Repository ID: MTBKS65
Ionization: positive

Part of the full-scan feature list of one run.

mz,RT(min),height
374.144,19.40,4.1e4
235.180,19.46,2.8e5
387.201,19.49,2.4e5
387.197,19.49,5.1e4
266.232,19.49,3.7e4
469.353,19.52,4.7e4
369.111,19.60,6.0e5
369.108,19.60,1.4e5
369.102,19.60,1.1e5
1124.680,19.60,4.2e4
540.612,19.63,5.3e4
235.180,19.73,2.9e5
236.184,19.73,6.3e4
235.176,19.73,5.0e4
1082.315,19.80,4.1e4
556.105,19.92,9.7e4
487.192,19.98,9.3e4
469.353,19.98,4.8e4
531.110,20.10,7.3e4
469.353,20.14,4.4e4
772.265,20.43,8.1e4
235.180,20.46,2.9e5
251.085,20.51,1.1e5
455.108,20.54,6.3e4
399.121,20.54,5.4e4
496.105,20.58,4.4e4
418.022,20.76,7.0e4
377.041,20.80,7.5e4
379.038,20.80,6.1e4
469.353,20.90,4.4e4
266.232,20.95,4.6e4
437.148,21.01,5.9e5
437.136,21.01,7.7e4
437.144,21.01,7.5e4
236.184,21.07,6.7e4
839.260,21.07,6.7e4
869.271,21.10,8.5e4
235.183,21.14,4.0e4
467.159,21.58,2.7e5
348.166,21.62,1.6e5
